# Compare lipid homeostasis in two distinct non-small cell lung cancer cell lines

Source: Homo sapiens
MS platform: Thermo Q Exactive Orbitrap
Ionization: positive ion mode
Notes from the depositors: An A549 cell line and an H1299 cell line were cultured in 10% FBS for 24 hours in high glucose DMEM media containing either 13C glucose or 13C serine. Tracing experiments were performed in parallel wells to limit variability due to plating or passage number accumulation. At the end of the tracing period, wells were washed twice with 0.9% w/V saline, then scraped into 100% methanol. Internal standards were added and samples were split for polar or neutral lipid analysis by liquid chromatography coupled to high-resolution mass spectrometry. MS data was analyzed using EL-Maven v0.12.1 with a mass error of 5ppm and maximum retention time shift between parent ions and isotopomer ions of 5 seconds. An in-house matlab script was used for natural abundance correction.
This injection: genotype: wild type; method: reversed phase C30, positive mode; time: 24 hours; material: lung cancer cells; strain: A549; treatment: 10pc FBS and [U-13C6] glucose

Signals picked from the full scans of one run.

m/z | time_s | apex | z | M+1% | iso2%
719.6224 | 1756 | 8.5e5 | 1 | 18 | -
720.5114 | 1756 | 2.0e5 | - | - | -
392.2642 | 1757 | 5.4e5 | - | - | -
490.3845 | 1757 | 2.5e5 | - | - | -
710.5168 | 1757 | 2.5e5 | - | - | -
799.7387 | 1757 | 2.2e5 | - | - | -
671.6365 | 1757 | 9.5e5 | - | - | -
730.5715 | 1757 | 4.8e5 | - | - | -
309.2269 | 1757 | 2.5e5 | - | - | -
712.6423 | 1757 | 2.4e5 | - | - | -
812.7066 | 1757 | 2.3e5 | - | - | -
275.1640 | 1757 | 2.2e5 | - | - | -
483.2719 | 1757 | 2.0e5 | - | - | -
251.1851 | 1757 | 1.9e5 | - | - | -
674.5916 | 1758 | 2.5e5 | - | - | -
696.6480 | 1759 | 3.4e5 | - | - | -
606.9707 | 1759 | 2.5e5 | - | - | -
1057.9691 | 1759 | 2.4e5 | - | - | -
330.1626 | 1759 | 2.2e5 | - | - | -
527.3196 | 1759 | 2.0e5 | - | - | -
770.7165 | 1760 | 2.1e5 | - | - | -
646.6321 | 1761 | 5.2e5 | - | - | -
697.5879 | 1762 | 3.2e5 | - | - | -
427.2092 | 1762 | 2.5e5 | - | - | -
962.7354 | 1762 | 2.3e5 | - | - | -
951.8854 | 1763 | 4.7e5 | - | - | -
440.3577 | 1763 | 2.4e5 | - | - | -
655.5771 | 1763 | 2.2e5 | - | - | -
402.3567 | 1763 | 3.0e5 | - | - | -
1044.9554 | 1763 | 2.3e5 | - | - | -
777.7196 | 1764 | 3.3e5 | - | - | -
1311.1876 | 1765 | 2.7e5 | - | - | -
727.6884 | 1765 | 2.2e5 | - | - | -
548.9285 | 1765 | 2.1e5 | - | - | -
789.6126 | 1766 | 3.3e5 | - | - | -
720.5114 | 1767 | 2.2e5 | - | - | -
905.6986 | 1767 | 2.0e5 | - | - | -
1252.1406 | 1767 | 2.0e5 | - | - | -
716.6372 | 1768 | 2.3e5 | - | - | -
690.6407 | 1768 | 2.2e5 | - | - | -
938.6976 | 1768 | 2.0e5 | - | - | -
724.7300 | 1769 | 2.6e5 | - | - | -
498.2851 | 1769 | 2.1e5 | - | - | -
260.1571 | 1769 | 2.1e5 | - | - | -
272.1853 | 1770 | 4.0e5 | - | - | -
716.6921 | 1770 | 2.2e5 | - | - | -
546.2849 | 1771 | 1.2e6 | - | - | -
256.2463 | 1772 | 3.2e5 | - | - | -
773.6919 | 1772 | 2.8e5 | - | - | -
326.2620 | 1772 | 2.2e5 | - | - | -
651.6408 | 1772 | 2.1e5 | - | - | -
1015.9203 | 1773 | 3.1e5 | - | - | -
259.1902 | 1773 | 2.4e5 | - | - | -
755.7427 | 1773 | 2.3e5 | - | - | -
421.2988 | 1773 | 2.0e5 | - | - | -
694.4956 | 1775 | 2.0e5 | - | - | -
225.1961 | 1777 | 5.9e5 | - | - | -
1026.9537 | 1777 | 2.2e5 | - | - | -
817.7213 | 1777 | 2.1e5 | - | - | -
476.3721 | 1777 | 2.0e5 | - | - | -
466.3797 | 1778 | 2.1e5 | - | - | -
635.9902 | 1779 | 2.5e5 | - | - | -
479.3923 | 1779 | 2.2e5 | - | - | -
341.3047 | 1779 | 3.0e5 | - | - | -
331.2165 | 1779 | 2.9e5 | - | - | -
457.2412 | 1780 | 2.4e5 | - | - | -
922.7039 | 1780 | 2.3e5 | - | - | -
763.7041 | 1781 | 2.0e5 | - | - | -
699.6404 | 1782 | 8.9e5 | - | - | -
734.6675 | 1782 | 7.3e5 | - | - | -
741.7017 | 1782 | 3.5e5 | - | - | -
400.2539 | 1782 | 3.2e5 | - | - | -
724.7293 | 1782 | 2.4e5 | - | - | -
1312.1919 | 1782 | 2.2e5 | - | - | -
452.2431 | 1782 | 2.2e5 | - | - | -
639.6305 | 1783 | 6.1e5 | - | - | -
614.4835 | 1783 | 5.3e5 | - | - | -
815.7797 | 1783 | 2.8e5 | - | - | -
791.7345 | 1783 | 2.6e5 | - | - | -
812.7068 | 1783 | 2.2e5 | - | - | -
396.4197 | 1783 | 2.1e5 | - | - | -
577.9491 | 1784 | 2.5e5 | - | - | -
433.3305 | 1784 | 2.3e5 | - | - | -
758.6773 | 1785 | 1.0e6 | - | - | -
338.1746 | 1785 | 2.6e5 | - | - | -
609.5934 | 1785 | 2.4e5 | - | - | -
696.6472 | 1785 | 2.3e5 | - | - | -
613.5668 | 1785 | 2.1e5 | - | - | -
695.6939 | 1785 | 2.1e5 | - | - | -
730.5713 | 1785 | 4.7e5 | - | - | -
273.0965 | 1785 | 2.2e5 | - | - | -
1269.1423 | 1785 | 2.1e5 | - | - | -
519.4052 | 1786 | 3.2e5 | - | - | -
679.5755 | 1786 | 3.1e5 | - | - | -
537.5061 | 1786 | 3.1e5 | - | - | -
776.6848 | 1786 | 2.8e5 | - | - | -
716.6923 | 1786 | 2.6e5 | - | - | -
851.6207 | 1786 | 2.4e5 | - | - | -
789.7262 | 1786 | 2.1e5 | - | - | -
938.6982 | 1787 | 2.6e5 | - | - | -
422.2535 | 1789 | 3.3e5 | - | - | -
483.2717 | 1790 | 2.2e5 | - | - | -
718.6449 | 1791 | 2.0e5 | - | - | -
417.3767 | 1791 | 2.2e5 | - | - | -
786.7092 | 1791 | 2.1e5 | - | - | -
457.2414 | 1791 | 2.0e5 | - | - | -
476.3732 | 1791 | 2.0e5 | - | - | -
798.6906 | 1791 | 2.0e5 | - | - | -
281.2472 | 1791 | 1.9e5 | - | - | -
700.6384 | 1792 | 6.0e5 | - | - | -
788.7230 | 1793 | 3.0e5 | - | - | -
711.6877 | 1793 | 2.0e5 | - | - | -
330.1626 | 1794 | 2.8e5 | - | - | -
433.3432 | 1795 | 2.2e5 | - | - | -
695.6430 | 1796 | 4.3e5 | - | - | -
739.7475 | 1796 | 2.8e5 | - | - | -
905.6986 | 1796 | 2.6e5 | - | - | -
716.6375 | 1796 | 2.0e5 | - | - | -
283.1747 | 1796 | 2.3e5 | - | - | -
269.1381 | 1797 | 2.2e5 | - | - | -
386.3416 | 1798 | 5.5e5 | - | - | -
1044.9554 | 1798 | 2.6e5 | - | - | -
673.5292 | 1798 | 2.1e5 | - | - | -
390.0680 | 1798 | 2.1e5 | - | - | -
679.6697 | 1799 | 3.1e5 | - | - | -
439.2307 | 1799 | 2.7e5 | - | - | -
577.9497 | 1799 | 2.5e5 | - | - | -
519.4054 | 1800 | 3.4e5 | - | - | -
461.1934 | 1800 | 2.4e5 | - | - | -
772.6927 | 1800 | 2.4e5 | - | - | -
786.7087 | 1800 | 2.3e5 | - | - | -
241.2273 | 1800 | 2.1e5 | - | - | -
715.6339 | 1801 | 2.9e5 | - | - | -
791.7352 | 1801 | 2.5e5 | - | - | -
1312.1921 | 1801 | 2.0e5 | - | - | -
769.7196 | 1802 | 2.0e5 | - | - | -
757.6979 | 1803 | 2.7e5 | - | - | -
1311.1888 | 1803 | 2.4e5 | - | - | -
519.9078 | 1803 | 2.0e5 | - | - | -
905.6979 | 1803 | 1.9e5 | - | - | -
509.4750 | 1804 | 4.5e5 | - | - | -
439.2113 | 1804 | 2.7e5 | - | - | -
694.4965 | 1804 | 2.5e5 | - | - | -
938.6976 | 1804 | 2.3e5 | - | - | -
1014.9134 | 1805 | 4.5e5 | - | - | -
674.5915 | 1805 | 2.4e5 | - | - | -
525.4697 | 1805 | 2.4e5 | - | - | -
283.2629 | 1806 | 7.4e5 | - | - | -
722.5274 | 1806 | 2.7e5 | - | - | -
349.2371 | 1806 | 2.0e5 | - | - | -
447.3468 | 1807 | 4.1e5 | - | - | -
690.6404 | 1807 | 2.2e5 | - | - | -
1021.8306 | 1807 | 2.2e5 | - | - | -
695.6946 | 1807 | 2.0e5 | - | - | -
312.2530 | 1808 | 2.4e5 | - | - | -
606.9699 | 1808 | 2.5e5 | - | - | -
554.3479 | 1808 | 2.4e5 | - | - | -
732.5468 | 1808 | 2.3e5 | - | - | -
427.2089 | 1808 | 2.1e5 | - | - | -
433.3431 | 1808 | 2.1e5 | - | - | -
651.6409 | 1808 | 2.0e5 | - | - | -
876.6823 | 1809 | 5.2e5 | - | - | -
438.2273 | 1810 | 8.8e5 | - | - | -
799.7392 | 1810 | 2.3e5 | - | - | -
731.5723 | 1811 | 2.1e5 | - | - | -
815.7795 | 1812 | 2.8e5 | - | - | -
490.8858 | 1812 | 2.2e5 | - | - | -
434.2748 | 1813 | 3.6e5 | - | - | -
444.2801 | 1813 | 2.4e5 | - | - | -
712.6420 | 1813 | 2.3e5 | - | - | -
764.6780 | 1814 | 3.0e5 | - | - | -
773.6915 | 1814 | 2.7e5 | - | - | -
457.2414 | 1814 | 2.7e5 | - | - | -
548.9286 | 1814 | 2.5e5 | - | - | -
674.5052 | 1814 | 2.4e5 | - | - | -
773.7310 | 1814 | 2.2e5 | - | - | -
606.9691 | 1814 | 2.0e5 | - | - | -
755.7424 | 1815 | 2.6e5 | - | - | -
723.7083 | 1816 | 3.4e5 | - | - | -
1021.8315 | 1816 | 2.3e5 | - | - | -
1311.1884 | 1816 | 2.2e5 | - | - | -
739.7472 | 1816 | 2.0e5 | - | - | -
1057.9671 | 1818 | 3.5e5 | - | - | -
998.9226 | 1818 | 3.4e5 | - | - | -
789.6124 | 1818 | 3.2e5 | - | - | -
609.5932 | 1818 | 3.1e5 | - | - | -
711.6875 | 1818 | 2.2e5 | - | - | -
421.2989 | 1818 | 2.2e5 | - | - | -
269.2585 | 1819 | 2.5e5 | - | - | -
433.3303 | 1819 | 2.2e5 | - | - | -
830.7718 | 1821 | 4.2e5 | - | - | -
777.7197 | 1821 | 2.2e5 | - | - | -
724.7302 | 1821 | 2.0e5 | - | - | -
362.2252 | 1822 | 8.0e5 | - | - | -
615.4877 | 1822 | 2.3e5 | - | - | -
786.7090 | 1823 | 2.9e5 | - | - | -
384.2744 | 1824 | 2.3e5 | - | - | -
736.5425 | 1825 | 2.4e5 | - | - | -
897.6543 | 1825 | 2.3e5 | - | - | -
492.3320 | 1825 | 2.3e5 | - | - | -
